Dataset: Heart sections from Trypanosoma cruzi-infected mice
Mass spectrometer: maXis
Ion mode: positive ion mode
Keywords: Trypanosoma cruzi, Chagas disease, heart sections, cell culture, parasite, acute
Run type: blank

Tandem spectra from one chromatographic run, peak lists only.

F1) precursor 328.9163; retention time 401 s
peaks = [
    (226.893,9999),
    (215.903,3142),
    (208.884,2785),
    (198.902,2202),
    (264.878,1791),
    (180.892,1764),
    (282.885,1750),
    (254.891,1512),
    (214.892,1393),
    (244.906,1300)
]

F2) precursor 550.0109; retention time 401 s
peaks = [
    (133.973,9999),
    (115.963,3613),
    (526.994,3613),
    (254.977,3547),
    (90.948,3032),
    (84.963,3000),
    (151.985,2934),
    (92.953,2517),
    (508.699,2290),
    (175.986,2097)
]

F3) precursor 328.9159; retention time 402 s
peaks = [
    (226.893,9999),
    (198.898,5043),
    (224.899,3711),
    (215.902,2986),
    (282.887,2492),
    (90.951,2246),
    (190.876,2246),
    (180.889,2189),
    (202.972,2087),
    (254.891,1811)
]

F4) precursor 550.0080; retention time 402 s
peaks = [
    (151.982,9999),
    (108.958,4787),
    (342.911,4660),
    (133.972,4448),
    (245.937,4448),
    (115.959,3601),
    (90.949,3518),
    (84.959,3388),
    (92.949,3388),
    (247.929,2925)
]

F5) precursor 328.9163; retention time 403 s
peaks = [
    (226.894,9999),
    (198.899,2839),
    (224.898,2488),
    (215.903,2347),
    (214.898,1597),
    (190.877,1538),
    (208.881,1526),
    (90.951,1514),
    (282.886,1490),
    (180.893,1373)
]

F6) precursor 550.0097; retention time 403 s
peaks = [
    (151.984,9999),
    (133.973,7387),
    (90.949,7363),
    (115.961,5273),
    (247.935,3296),
    (470.759,2500),
    (74.936,2060),
    (321.928,1950),
    (95.011,1676),
    (381.009,1676)
]

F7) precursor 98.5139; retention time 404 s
peaks = [
    (96.012,9999),
    (90.949,9110),
    (87.005,6659),
    (84.004,1395),
    (95.012,1046),
    (88.953,765),
    (93.009,754),
    (85.003,428)
]

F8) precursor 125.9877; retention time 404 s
peaks = [
    (84.961,9999),
    (120.982,3071),
    (102.971,2810),
    (102.952,1044),
    (90.949,984),
    (103.018,944),
    (88.024,602),
    (108.913,562),
    (103.947,502)
]

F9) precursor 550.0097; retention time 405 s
peaks = [
    (133.971,9999),
    (151.979,5019),
    (84.961,4155),
    (247.934,4155),
    (321.930,3982),
    (250.950,3852),
    (95.012,3767),
    (115.964,3679),
    (245.936,3464),
    (153.988,3073)
]

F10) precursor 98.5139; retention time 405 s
peaks = [
    (96.011,9999),
    (87.006,4133),
    (90.950,3713),
    (93.013,1188),
    (74.999,857),
    (86.009,687),
    (84.005,634),
    (88.956,571),
    (85.005,411),
    (89.964,366)
]

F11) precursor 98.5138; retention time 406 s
peaks = [
    (96.011,9999),
    (87.006,5854),
    (90.949,4240),
    (95.012,1006),
    (91.950,458),
    (88.952,420),
    (87.064,353),
    (93.008,353),
    (84.008,338)
]

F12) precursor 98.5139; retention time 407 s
peaks = [
    (96.011,9999),
    (87.006,7743),
    (90.950,3855),
    (93.011,889),
    (87.077,467),
    (96.124,413),
    (94.009,314)
]

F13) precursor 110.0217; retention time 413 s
peaks = [
    (96.011,9999),
    (87.006,6791),
    (105.016,1534),
    (90.949,1000),
    (99.949,931),
    (95.013,685),
    (86.008,512)
]

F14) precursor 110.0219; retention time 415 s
peaks = [
    (96.011,9999),
    (87.006,6943),
    (105.016,1979),
    (90.950,1118),
    (99.950,888),
    (95.013,536),
    (93.010,463),
    (86.008,427),
    (106.017,418),
    (97.010,361)
]

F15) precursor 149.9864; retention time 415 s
peaks = [
    (90.905,9999),
    (99.004,5385),
    (122.021,3664),
    (99.925,1900),
    (144.940,1675),
    (97.008,1628),
    (128.951,1628),
    (133.861,1628),
    (144.978,1583),
    (126.926,1493)
]

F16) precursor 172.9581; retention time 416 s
peaks = [
    (90.906,9999),
    (122.021,6332),
    (149.942,4179),
    (107.956,2829),
    (97.013,1672),
    (126.996,1446),
    (133.980,1383),
    (150.018,1350),
    (108.916,1222),
    (128.924,1222)
]

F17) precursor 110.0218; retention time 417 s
peaks = [
    (96.011,9999),
    (87.006,5429),
    (105.015,1774),
    (84.004,1006),
    (99.948,566),
    (95.015,492),
    (106.016,351),
    (90.951,347),
    (86.012,312),
    (93.009,303)
]

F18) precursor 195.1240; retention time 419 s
peaks = [
    (135.045,9999),
    (188.928,2595),
    (107.056,2556),
    (90.953,1488),
    (108.962,1488),
    (81.033,1374),
    (119.963,1374),
    (144.958,1260),
    (117.941,1221),
    (135.980,1221)
]
